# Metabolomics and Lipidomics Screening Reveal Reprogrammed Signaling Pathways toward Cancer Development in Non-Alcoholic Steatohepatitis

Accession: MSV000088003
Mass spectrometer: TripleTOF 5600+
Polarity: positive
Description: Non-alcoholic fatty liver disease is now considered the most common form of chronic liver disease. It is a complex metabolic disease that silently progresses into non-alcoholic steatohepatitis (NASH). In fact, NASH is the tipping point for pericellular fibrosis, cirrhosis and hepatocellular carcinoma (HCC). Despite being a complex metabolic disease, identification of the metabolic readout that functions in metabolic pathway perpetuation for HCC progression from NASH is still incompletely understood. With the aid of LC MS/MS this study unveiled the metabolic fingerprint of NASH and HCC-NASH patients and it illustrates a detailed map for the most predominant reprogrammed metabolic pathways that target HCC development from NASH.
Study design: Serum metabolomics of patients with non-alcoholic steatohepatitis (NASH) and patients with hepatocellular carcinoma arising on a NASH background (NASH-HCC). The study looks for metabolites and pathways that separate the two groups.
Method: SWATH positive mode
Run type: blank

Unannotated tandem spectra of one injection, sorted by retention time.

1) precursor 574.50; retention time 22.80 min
371.100(100%) / 551.507(59%) / 355.074(55%) / 550.623(43%) / 569.364(28%) / 372.101(27%) / 313.271(26%) / 552.511(25%) / 223.064(24%) / 373.103(22%) / 553.210(21%) / 356.071(20%) / 551.631(18%) / 565.517(17%) / 281.055(15%) / 267.002(13%) / 283.274(13%) / 570.375(12%) / 357.072(12%) / 570.462(11%) / 550.405(11%) / 571.443(10%) / 561.476(10%) / 529.458(9%) / 552.635(9%) / 297.079(9%) / 566.552(9%) / 569.436(9%)

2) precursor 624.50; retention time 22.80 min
610.186(100%) / 611.186(76%) / 355.071(68%) / 612.185(58%) / 607.473(30%) / 356.070(25%) / 605.450(17%) / 281.051(15%) / 613.189(15%) / 601.427(15%) / 221.084(14%) / 577.513(13%) / 608.473(13%) / 604.561(12%) / 609.456(12%) / 357.070(12%) / 615.517(12%) / 611.388(11%) / 610.501(10%) / 614.494(10%) / 603.526(9%) / 609.337(9%) / 401.991(9%) / 266.998(8%) / 615.188(8%) / 499.237(8%) / 371.101(8%) / 616.474(7%)

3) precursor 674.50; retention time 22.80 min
663.448(100%) / 664.455(54%) / 607.386(34%) / 656.552(24%) / 665.447(19%) / 670.559(18%) / 551.323(18%) / 495.271(18%) / 425.325(17%) / 397.295(16%) / 608.396(16%) / 429.089(15%) / 523.470(14%) / 657.554(14%) / 411.316(13%) / 658.500(13%) / 660.530(13%) / 651.429(13%) / 537.492(13%) / 509.459(12%) / 496.264(10%) / 355.066(10%) / 672.567(10%) / 666.478(10%) / 341.017(10%) / 672.502(9%) / 653.476(9%) / 652.486(9%)

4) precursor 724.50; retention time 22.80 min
719.531(100%) / 721.522(91%) / 701.401(84%) / 705.483(75%) / 716.521(73%) / 708.493(66%) / 706.496(64%) / 707.488(55%) / 712.594(53%) / 713.575(51%) / 710.419(51%) / 703.515(51%) / 566.478(46%) / 718.653(44%) / 700.610(44%) / 709.465(40%) / 704.393(40%) / 702.424(36%) / 663.445(34%) / 715.530(33%) / 711.604(33%) / 565.495(33%) / 702.526(31%) / 720.546(30%) / 715.588(29%) / 705.552(29%) / 714.627(29%) / 371.110(29%)

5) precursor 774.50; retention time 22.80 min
371.102(100%) / 355.072(81%) / 759.210(67%) / 445.121(58%) / 429.091(46%) / 758.233(39%) / 372.104(38%) / 503.109(34%) / 281.055(32%) / 760.219(31%) / 356.070(31%) / 341.018(27%) / 741.199(26%) / 742.189(23%) / 751.597(23%) / 765.614(21%) / 760.585(21%) / 223.066(19%) / 762.545(18%) / 357.065(18%) / 282.055(18%) / 297.085(16%) / 761.566(16%) / 762.229(16%) / 743.615(16%) / 430.085(15%) / 373.102(15%) / 431.096(14%)

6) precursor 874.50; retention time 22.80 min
851.251(100%) / 852.252(84%) / 853.249(60%) / 871.172(49%) / 872.185(33%) / 371.102(30%) / 372.101(26%) / 355.070(26%) / 356.069(25%) / 854.260(24%) / 357.067(16%) / 445.121(15%) / 447.118(14%) / 446.120(14%) / 429.084(13%) / 430.099(12%) / 817.226(12%) / 816.212(12%) / 373.098(11%) / 520.150(10%) / 818.198(8%) / 431.093(8%) / 850.252(7%) / 341.020(7%) / 855.267(7%) / 504.111(7%) / 856.234(5%) / 505.085(5%)

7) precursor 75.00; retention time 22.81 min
60.044(100%) / 59.050(78%) / 69.045(29%) / 70.064(24%) / 53.038(24%) / 61.028(15%) / 65.040(13%) / 53.004(11%) / 56.048(10%) / 72.082(10%) / 51.023(8%) / 67.055(7%) / 60.080(7%) / 66.037(7%) / 50.016(6%) / 58.066(6%) / 55.053(5%) / 58.028(4%)

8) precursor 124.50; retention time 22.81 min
59.049(100%) / 73.065(98%) / 122.095(92%) / 108.080(83%) / 65.039(72%) / 93.055(67%) / 109.009(67%) / 77.038(59%) / 60.045(59%) / 107.071(53%) / 106.064(51%) / 109.074(39%) / 91.053(38%) / 72.081(36%) / 79.053(34%) / 120.081(31%) / 78.032(27%) / 55.055(26%) / 80.048(26%) / 118.065(26%) / 92.049(26%) / 121.086(24%) / 103.053(24%) / 67.052(24%) / 100.075(21%) / 81.068(21%) / 94.064(19%) / 53.039(19%)

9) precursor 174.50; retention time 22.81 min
158.153(100%) / 149.022(23%) / 73.064(16%) / 170.094(15%) / 102.090(14%) / 135.102(14%) / 159.156(12%) / 158.096(11%) / 57.069(10%) / 59.048(9%) / 172.102(9%) / 156.079(9%) / 130.063(8%) / 115.055(7%) / 163.120(7%) / 81.069(7%) / 107.082(7%) / 157.086(7%) / 91.052(6%) / 165.144(6%) / 150.028(6%) / 152.144(6%) / 117.059(5%) / 93.057(5%) / 151.122(5%) / 150.127(5%) / 65.037(5%) / 159.094(5%)

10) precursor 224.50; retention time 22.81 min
149.024(100%) / 205.160(84%) / 220.181(29%) / 217.103(20%) / 207.166(18%) / 219.175(17%) / 177.056(17%) / 203.107(15%) / 207.032(15%) / 217.159(14%) / 145.104(13%) / 141.001(12%) / 179.100(12%) / 206.162(12%) / 149.100(12%) / 150.029(12%) / 121.030(12%) / 158.026(11%) / 221.117(11%) / 209.159(10%) / 129.070(10%) / 159.068(10%) / 121.103(10%) / 133.101(10%) / 172.095(10%) / 165.089(10%) / 131.087(10%) / 161.098(9%)

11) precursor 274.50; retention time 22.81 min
149.024(100%) / 270.281(22%) / 150.027(15%) / 205.087(6%) / 271.283(5%) / 256.300(5%) / 57.070(4%)

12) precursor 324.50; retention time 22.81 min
312.364(100%) / 313.272(73%) / 185.115(35%) / 315.246(32%) / 317.114(32%) / 301.138(30%) / 303.287(29%) / 151.098(28%) / 313.366(28%) / 241.184(27%) / 215.027(27%) / 270.280(26%) / 307.246(24%) / 199.170(23%) / 133.091(23%) / 319.185(23%) / 229.098(22%) / 287.210(21%) / 158.153(20%) / 147.078(20%) / 98.984(20%) / 174.992(19%) / 295.231(19%) / 319.281(19%) / 111.118(19%) / 95.087(19%) / 317.158(18%) / 69.070(17%)

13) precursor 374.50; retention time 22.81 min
355.066(100%) / 149.022(87%) / 266.997(69%) / 356.072(39%) / 369.357(30%) / 371.101(28%) / 268.003(24%) / 357.075(23%) / 338.343(21%) / 73.046(19%) / 368.331(18%) / 167.032(15%) / 281.051(15%) / 129.052(15%) / 358.069(15%) / 361.264(13%) / 340.353(12%) / 372.101(12%) / 368.384(11%) / 365.293(11%) / 363.309(11%) / 268.991(11%) / 347.308(10%) / 250.964(10%) / 370.350(9%) / 351.265(9%) / 367.323(9%) / 371.256(9%)

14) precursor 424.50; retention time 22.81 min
341.019(100%) / 171.136(95%) / 185.116(72%) / 149.022(41%) / 342.018(36%) / 391.341(34%) / 407.341(31%) / 343.018(26%) / 147.064(24%) / 404.316(23%) / 401.259(21%) / 129.017(21%) / 239.151(21%) / 417.333(20%) / 185.080(19%) / 413.369(18%) / 133.087(18%) / 329.168(18%) / 410.409(18%) / 403.302(18%) / 345.014(17%) / 373.132(17%) / 422.305(17%) / 406.265(16%) / 315.246(16%) / 420.358(16%) / 383.325(16%) / 273.098(16%)

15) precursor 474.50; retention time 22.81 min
221.115(100%) / 445.121(68%) / 341.020(63%) / 362.192(56%) / 418.257(44%) / 468.420(41%) / 283.176(37%) / 435.372(34%) / 429.087(32%) / 452.405(31%) / 430.091(31%) / 171.142(30%) / 465.340(29%) / 165.056(28%) / 466.495(27%) / 363.189(26%) / 431.089(25%) / 467.368(25%) / 436.357(24%) / 463.365(24%) / 342.016(24%) / 239.151(23%) / 437.372(22%) / 454.426(22%) / 453.366(21%) / 457.354(21%) / 446.122(21%) / 469.380(20%)

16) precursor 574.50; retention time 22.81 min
371.101(100%) / 551.502(75%) / 355.071(62%) / 550.626(57%) / 372.107(37%) / 552.505(32%) / 553.217(27%) / 569.366(26%) / 223.067(24%) / 551.628(23%) / 373.098(20%) / 313.278(18%) / 568.448(18%) / 569.445(17%) / 557.097(17%) / 497.153(17%) / 568.332(17%) / 565.542(16%) / 281.056(16%) / 561.482(15%) / 558.102(15%) / 554.208(15%) / 570.449(14%) / 356.072(14%) / 357.073(13%) / 267.002(13%) / 563.376(13%) / 237.111(13%)

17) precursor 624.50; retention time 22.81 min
610.178(100%) / 355.067(79%) / 612.178(71%) / 611.180(68%) / 356.066(36%) / 607.465(34%) / 613.183(22%) / 221.083(20%) / 281.049(16%) / 357.064(15%) / 609.458(15%) / 600.479(14%) / 607.400(13%) / 579.528(13%) / 611.375(12%) / 615.493(12%) / 614.485(12%) / 608.464(11%) / 618.497(11%) / 606.548(10%) / 577.520(10%) / 614.179(10%) / 611.484(10%) / 605.448(9%) / 609.267(9%) / 606.441(9%) / 415.038(9%) / 603.479(9%)

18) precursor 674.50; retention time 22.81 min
663.451(100%) / 664.457(62%) / 656.535(24%) / 607.386(22%) / 670.555(22%) / 551.327(21%) / 495.264(20%) / 671.547(18%) / 429.084(15%) / 411.313(15%) / 425.335(15%) / 355.069(14%) / 657.521(12%) / 397.298(12%) / 509.458(12%) / 672.509(12%) / 660.491(12%) / 341.017(11%) / 661.578(11%) / 608.394(11%) / 668.557(10%) / 659.542(10%) / 551.511(9%) / 431.086(9%) / 552.333(8%) / 654.475(8%) / 655.397(8%) / 439.218(8%)

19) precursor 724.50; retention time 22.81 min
705.503(100%) / 720.522(87%) / 721.515(71%) / 707.504(68%) / 708.506(66%) / 718.481(63%) / 714.569(52%) / 719.520(49%) / 713.580(49%) / 701.399(46%) / 715.579(42%) / 708.579(40%) / 712.609(37%) / 702.552(35%) / 710.510(33%) / 704.567(31%) / 722.543(30%) / 719.182(30%) / 719.659(27%) / 704.503(27%) / 716.497(24%) / 710.117(24%) / 709.552(24%) / 702.430(24%) / 706.561(24%) / 703.510(24%) / 453.363(23%) / 708.383(22%)

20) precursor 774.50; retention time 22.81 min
371.102(100%) / 355.073(78%) / 429.089(37%) / 741.211(35%) / 445.127(33%) / 356.076(32%) / 758.235(31%) / 281.052(31%) / 760.215(28%) / 372.105(28%) / 503.106(28%) / 762.616(25%) / 357.068(23%) / 446.124(22%) / 759.205(21%) / 742.208(20%) / 373.101(19%) / 504.110(18%) / 743.193(17%) / 341.020(17%) / 430.093(17%) / 732.580(16%) / 297.083(15%) / 763.546(13%) / 505.106(13%) / 431.092(12%) / 282.056(12%) / 760.594(12%)

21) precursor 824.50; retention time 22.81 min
355.070(100%) / 371.101(84%) / 445.118(50%) / 815.218(31%) / 281.050(25%) / 429.090(24%) / 356.070(21%) / 341.014(21%) / 503.105(20%) / 816.218(17%) / 372.104(14%) / 801.156(14%) / 519.146(14%) / 817.604(13%) / 807.577(12%) / 810.537(10%) / 446.123(10%) / 801.611(10%) / 223.063(10%) / 813.579(9%) / 819.613(9%) / 804.600(9%) / 803.600(8%) / 809.589(8%) / 806.613(8%) / 504.103(7%) / 800.145(7%) / 359.047(7%)

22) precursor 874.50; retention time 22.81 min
852.249(100%) / 851.248(92%) / 853.245(60%) / 871.175(51%) / 872.171(49%) / 371.098(34%) / 355.071(31%) / 854.249(26%) / 817.207(23%) / 356.072(20%) / 372.101(18%) / 445.120(17%) / 357.072(15%) / 429.090(14%) / 446.115(13%) / 281.047(12%) / 816.223(11%) / 341.020(10%) / 373.100(10%) / 430.089(10%) / 447.118(9%) / 431.082(9%) / 850.254(9%) / 858.616(9%) / 374.093(9%) / 855.276(8%) / 818.206(7%) / 342.024(6%)

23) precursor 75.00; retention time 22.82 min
60.044(100%) / 59.049(55%) / 69.043(32%) / 70.064(18%) / 53.038(17%) / 72.079(12%) / 65.039(11%) / 51.021(11%) / 55.054(10%) / 68.047(9%) / 53.003(8%) / 72.044(7%) / 61.046(7%) / 58.032(6%) / 52.030(6%) / 61.027(4%)

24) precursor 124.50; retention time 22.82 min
122.095(100%) / 108.079(90%) / 59.048(82%) / 65.038(81%) / 109.009(80%) / 73.064(63%) / 107.070(63%) / 77.039(63%) / 93.057(58%) / 106.064(54%) / 109.075(46%) / 72.080(44%) / 60.044(39%) / 120.079(34%) / 91.052(31%) / 121.084(30%) / 79.053(30%) / 89.057(28%) / 78.035(28%) / 100.075(27%) / 55.054(26%) / 103.053(26%) / 80.049(25%) / 51.022(23%) / 92.049(21%) / 81.069(21%) / 122.061(20%) / 121.028(18%)

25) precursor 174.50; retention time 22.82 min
158.154(100%) / 149.024(25%) / 170.098(23%) / 102.091(14%) / 159.157(13%) / 135.101(13%) / 57.070(10%) / 73.064(10%) / 158.097(10%) / 93.058(9%) / 152.145(8%) / 172.103(8%) / 117.063(8%) / 156.080(8%) / 157.085(8%) / 163.122(7%) / 115.055(7%) / 133.098(6%) / 150.031(6%) / 130.065(6%) / 91.052(6%) / 161.096(6%) / 153.127(5%) / 107.077(5%) / 141.066(5%) / 163.040(5%) / 151.116(5%) / 79.055(5%)

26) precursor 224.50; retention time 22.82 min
149.025(100%) / 205.159(87%) / 220.188(34%) / 219.174(24%) / 207.172(22%) / 145.102(19%) / 177.128(19%) / 209.151(17%) / 207.032(17%) / 203.148(15%) / 133.101(15%) / 177.057(14%) / 221.122(13%) / 217.109(13%) / 159.064(12%) / 141.000(12%) / 73.064(12%) / 115.053(11%) / 119.087(11%) / 131.087(11%) / 135.117(11%) / 203.108(11%) / 121.101(11%) / 211.170(10%) / 155.074(10%) / 142.080(10%) / 206.159(10%) / 150.028(10%)

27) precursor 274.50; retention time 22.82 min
149.023(100%) / 270.280(25%) / 150.027(11%) / 205.084(9%) / 271.283(7%) / 57.070(6%) / 121.028(4%)

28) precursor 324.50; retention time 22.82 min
313.274(100%) / 312.363(82%) / 317.110(41%) / 307.248(39%) / 304.295(33%) / 319.286(33%) / 185.120(33%) / 147.078(32%) / 314.279(31%) / 149.026(30%) / 313.103(26%) / 322.179(26%) / 311.284(23%) / 270.274(21%) / 241.184(21%) / 316.277(21%) / 249.187(20%) / 279.197(20%) / 315.261(19%) / 312.325(18%) / 313.358(18%) / 57.070(17%) / 158.153(17%) / 98.983(16%) / 151.104(15%) / 251.008(15%) / 81.070(15%) / 320.306(15%)

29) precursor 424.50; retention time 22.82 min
341.020(100%) / 171.138(97%) / 185.118(67%) / 149.025(64%) / 407.336(61%) / 185.084(44%) / 408.341(43%) / 239.150(42%) / 403.299(38%) / 342.019(37%) / 391.340(37%) / 404.319(34%) / 402.362(29%) / 422.303(29%) / 315.263(28%) / 73.046(25%) / 343.019(24%) / 167.035(24%) / 147.069(23%) / 417.356(23%) / 273.083(21%) / 410.437(21%) / 420.353(20%) / 293.174(20%) / 149.128(19%) / 413.316(19%) / 223.061(19%) / 401.263(19%)

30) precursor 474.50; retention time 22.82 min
445.122(100%) / 429.092(88%) / 221.119(83%) / 341.021(79%) / 362.188(79%) / 446.128(75%) / 447.122(61%) / 165.056(49%) / 283.180(40%) / 451.261(37%) / 459.164(36%) / 306.127(36%) / 171.137(35%) / 465.440(35%) / 452.391(35%) / 418.256(32%) / 343.018(32%) / 465.338(32%) / 342.031(30%) / 239.155(30%) / 161.096(29%) / 431.103(29%) / 463.367(28%) / 454.421(28%) / 435.351(28%) / 468.315(27%) / 419.247(27%) / 133.088(26%)

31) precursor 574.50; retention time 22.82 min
371.101(100%) / 551.506(77%) / 355.069(73%) / 550.626(71%) / 223.062(39%) / 551.633(39%) / 372.103(34%) / 569.448(30%) / 373.103(28%) / 357.069(25%) / 313.275(24%) / 356.065(23%) / 552.508(21%) / 281.051(20%) / 561.479(20%) / 266.998(20%) / 564.605(18%) / 497.141(18%) / 565.531(17%) / 553.217(16%) / 550.488(15%) / 374.104(13%) / 570.459(12%) / 563.469(12%) / 445.121(11%) / 225.051(11%) / 549.541(11%) / 224.068(11%)

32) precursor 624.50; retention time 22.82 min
610.182(100%) / 355.069(72%) / 611.184(54%) / 612.180(53%) / 356.067(24%) / 221.085(21%) / 605.459(18%) / 609.474(17%) / 281.053(17%) / 607.468(15%) / 613.181(14%) / 357.065(14%) / 577.520(13%) / 614.483(11%) / 266.999(11%) / 608.474(11%) / 614.176(10%) / 619.438(10%) / 611.336(9%) / 607.580(8%) / 371.106(7%) / 621.407(7%) / 400.986(7%) / 621.495(7%) / 601.433(7%) / 606.445(6%) / 601.502(6%) / 351.297(6%)

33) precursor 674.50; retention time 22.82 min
663.454(100%) / 664.456(48%) / 656.544(44%) / 607.385(39%) / 670.558(34%) / 551.327(25%) / 429.092(21%) / 523.478(21%) / 671.577(19%) / 665.480(19%) / 495.268(19%) / 608.399(18%) / 658.548(17%) / 341.020(16%) / 509.455(16%) / 672.534(16%) / 551.514(15%) / 653.473(14%) / 430.089(13%) / 411.305(12%) / 431.090(12%) / 412.324(12%) / 651.505(12%) / 453.356(11%) / 425.328(11%) / 659.509(11%) / 671.525(10%) / 397.299(10%)

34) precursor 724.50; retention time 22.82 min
705.500(100%) / 712.585(73%) / 720.511(65%) / 703.291(64%) / 719.536(62%) / 708.510(58%) / 721.522(45%) / 707.508(42%) / 372.098(40%) / 706.537(35%) / 717.424(28%) / 722.503(28%) / 697.577(27%) / 703.539(26%) / 565.516(26%) / 425.326(25%) / 716.541(23%) / 431.085(22%) / 702.543(22%) / 716.439(22%) / 716.598(22%) / 701.534(21%) / 710.548(20%) / 706.458(18%) / 705.207(18%) / 703.596(18%) / 701.417(18%) / 281.049(17%)

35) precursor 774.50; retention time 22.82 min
371.102(100%) / 355.071(64%) / 445.120(51%) / 373.100(37%) / 281.055(37%) / 429.089(32%) / 372.101(32%) / 503.113(30%) / 741.197(30%) / 504.110(24%) / 446.127(23%) / 759.234(23%) / 341.020(20%) / 742.198(19%) / 297.083(19%) / 447.122(18%) / 356.070(17%) / 357.067(17%) / 761.595(16%) / 519.149(16%) / 760.625(16%) / 223.066(13%) / 743.199(13%) / 430.091(12%) / 431.090(12%) / 752.688(12%) / 757.581(12%) / 221.088(11%)

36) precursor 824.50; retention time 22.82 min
355.070(100%) / 371.101(98%) / 429.083(53%) / 815.213(46%) / 445.123(45%) / 816.211(37%) / 281.052(26%) / 801.598(22%) / 297.077(21%) / 503.113(21%) / 356.072(20%) / 800.595(17%) / 446.112(16%) / 372.104(15%) / 802.596(13%) / 819.513(12%) / 806.654(12%) / 341.010(11%) / 430.088(11%) / 801.172(11%) / 342.024(10%) / 809.677(10%) / 463.143(10%) / 537.495(9%) / 812.657(9%) / 812.505(9%) / 504.108(9%) / 357.071(8%)

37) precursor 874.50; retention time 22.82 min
852.248(100%) / 851.253(88%) / 853.244(46%) / 371.105(38%) / 854.247(32%) / 872.179(31%) / 871.180(30%) / 372.102(25%) / 355.071(24%) / 356.071(19%) / 816.227(17%) / 373.100(13%) / 357.069(12%) / 855.253(12%) / 445.119(11%) / 447.126(10%) / 446.124(9%) / 817.211(9%) / 430.099(9%) / 429.092(8%) / 281.051(8%) / 862.657(7%) / 577.130(6%) / 341.015(6%) / 850.269(6%) / 297.084(6%) / 521.128(6%) / 503.110(6%)

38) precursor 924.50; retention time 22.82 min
922.020(100%) / 910.286(4%)

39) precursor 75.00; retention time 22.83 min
59.050(100%) / 60.044(85%) / 69.044(23%) / 53.038(20%) / 70.064(14%) / 61.038(12%) / 55.055(11%) / 53.003(8%) / 72.081(8%) / 51.023(8%) / 73.064(8%) / 58.063(5%) / 65.038(5%) / 56.048(5%) / 58.029(5%) / 58.880(4%)

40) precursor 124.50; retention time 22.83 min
122.096(100%) / 108.081(80%) / 73.066(72%) / 65.040(71%) / 109.012(63%) / 93.058(59%) / 59.050(57%) / 77.039(54%) / 106.066(48%) / 109.075(41%) / 92.052(41%) / 107.074(36%) / 120.081(34%) / 72.081(34%) / 60.045(33%) / 121.084(29%) / 91.056(25%) / 67.048(23%) / 78.034(23%) / 114.094(23%) / 79.055(22%) / 121.030(19%) / 80.050(18%) / 115.054(18%) / 103.056(17%) / 119.075(16%) / 51.023(15%) / 100.076(15%)

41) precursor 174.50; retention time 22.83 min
158.154(100%) / 149.024(24%) / 102.092(19%) / 135.106(15%) / 170.095(15%) / 158.095(13%) / 159.157(12%) / 73.064(12%) / 57.070(12%) / 172.107(11%) / 93.059(11%) / 152.142(10%) / 151.104(8%) / 163.039(7%) / 117.060(7%) / 59.049(7%) / 115.055(7%) / 130.066(6%) / 157.088(6%) / 159.090(6%) / 163.125(6%) / 150.028(6%) / 149.116(6%) / 133.102(6%) / 107.075(6%) / 150.123(5%) / 156.080(5%) / 164.140(5%)

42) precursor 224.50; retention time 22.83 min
149.024(100%) / 205.158(82%) / 220.181(37%) / 219.175(35%) / 207.035(32%) / 217.108(28%) / 141.000(23%) / 221.120(18%) / 207.168(16%) / 158.027(16%) / 173.083(16%) / 214.090(16%) / 129.071(15%) / 155.078(15%) / 206.164(14%) / 145.100(14%) / 107.085(13%) / 121.028(13%) / 177.058(13%) / 133.100(13%) / 57.070(12%) / 191.003(12%) / 73.064(12%) / 135.115(12%) / 173.131(11%) / 131.085(11%) / 212.128(11%) / 209.157(11%)

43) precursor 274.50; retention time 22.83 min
149.022(100%) / 270.278(22%) / 150.026(13%) / 271.280(7%) / 205.085(6%)

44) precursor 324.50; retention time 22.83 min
312.362(100%) / 313.270(60%) / 315.252(37%) / 241.184(36%) / 319.284(35%) / 98.983(26%) / 199.172(25%) / 185.120(24%) / 133.098(24%) / 295.229(23%) / 173.140(22%) / 307.245(21%) / 147.080(21%) / 151.096(20%) / 303.290(20%) / 167.075(20%) / 313.365(20%) / 291.244(19%) / 139.111(18%) / 57.070(18%) / 121.101(18%) / 285.214(18%) / 259.194(18%) / 317.115(17%) / 314.276(17%) / 117.091(16%) / 243.103(15%) / 293.275(15%)

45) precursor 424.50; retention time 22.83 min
171.138(100%) / 341.020(88%) / 149.023(64%) / 185.118(52%) / 391.339(48%) / 342.016(46%) / 422.312(36%) / 417.314(31%) / 412.254(31%) / 343.016(27%) / 411.262(27%) / 239.157(26%) / 207.033(25%) / 403.218(24%) / 147.067(24%) / 195.121(23%) / 165.057(22%) / 419.382(22%) / 416.263(22%) / 133.088(21%) / 407.335(20%) / 139.114(19%) / 396.317(19%) / 417.115(18%) / 418.338(18%) / 413.266(18%) / 411.177(18%) / 361.236(18%)

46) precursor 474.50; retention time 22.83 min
445.118(100%) / 341.014(99%) / 362.189(76%) / 221.118(71%) / 446.123(53%) / 165.056(52%) / 435.359(44%) / 429.085(43%) / 306.125(41%) / 418.254(40%) / 430.089(37%) / 462.143(35%) / 467.436(32%) / 454.359(32%) / 452.396(31%) / 281.050(30%) / 133.090(30%) / 259.223(29%) / 171.138(29%) / 459.305(29%) / 149.039(27%) / 455.375(27%) / 343.013(26%) / 239.150(25%) / 451.425(25%) / 447.132(24%) / 369.116(24%) / 464.358(24%)

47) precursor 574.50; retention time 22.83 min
551.502(100%) / 371.101(100%) / 355.067(60%) / 550.624(58%) / 372.104(38%) / 551.618(32%) / 552.504(30%) / 313.270(29%) / 561.493(28%) / 223.063(28%) / 569.357(24%) / 571.468(24%) / 553.202(23%) / 569.429(22%) / 373.096(22%) / 547.497(21%) / 566.537(19%) / 356.068(18%) / 568.448(18%) / 557.465(18%) / 535.466(17%) / 537.495(16%) / 563.462(16%) / 559.430(16%) / 357.067(15%) / 281.048(15%) / 497.145(15%) / 556.432(14%)

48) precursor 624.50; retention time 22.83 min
610.181(100%) / 611.187(86%) / 612.182(79%) / 355.072(79%) / 613.180(40%) / 607.456(28%) / 356.071(26%) / 221.083(26%) / 601.499(23%) / 357.072(18%) / 281.054(16%) / 614.484(15%) / 608.465(15%) / 609.460(13%) / 616.500(13%) / 603.531(13%) / 614.177(12%) / 313.280(12%) / 267.003(12%) / 607.567(12%) / 621.493(11%) / 611.348(11%) / 619.456(11%) / 615.502(11%) / 499.238(10%) / 621.392(10%) / 606.472(10%) / 295.113(10%)

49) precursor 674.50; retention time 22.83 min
663.455(100%) / 664.460(43%) / 495.267(26%) / 429.086(24%) / 656.541(23%) / 551.330(21%) / 665.477(15%) / 657.521(14%) / 607.398(14%) / 537.490(13%) / 523.465(13%) / 425.326(13%) / 660.587(12%) / 668.534(12%) / 658.498(11%) / 552.341(11%) / 341.018(11%) / 651.574(11%) / 667.565(10%) / 430.099(10%) / 509.464(9%) / 659.544(9%) / 608.393(9%) / 670.573(9%) / 665.430(9%) / 662.584(9%) / 411.300(8%) / 355.073(8%)

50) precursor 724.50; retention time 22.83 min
712.597(100%) / 705.488(91%) / 720.514(75%) / 719.521(68%) / 721.501(66%) / 703.427(66%) / 701.417(56%) / 709.507(43%) / 708.515(41%) / 705.170(35%) / 702.562(35%) / 706.506(34%) / 702.414(32%) / 715.591(30%) / 355.075(29%) / 713.605(28%) / 701.533(28%) / 429.081(25%) / 707.477(25%) / 704.308(25%) / 663.475(24%) / 717.573(23%) / 565.477(22%) / 551.508(22%) / 722.474(22%) / 712.362(21%) / 371.099(18%) / 703.519(18%)

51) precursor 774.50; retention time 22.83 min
371.099(100%) / 355.070(75%) / 372.101(57%) / 445.118(52%) / 281.051(45%) / 429.089(44%) / 373.097(34%) / 503.099(33%) / 741.203(32%) / 341.016(32%) / 356.074(29%) / 446.119(24%) / 430.084(23%) / 223.064(21%) / 760.227(21%) / 297.081(19%) / 743.193(19%) / 754.623(18%) / 759.225(18%) / 504.114(16%) / 742.192(16%) / 758.240(15%) / 758.206(14%) / 761.539(13%) / 447.116(13%) / 505.098(12%) / 521.137(12%) / 519.134(12%)
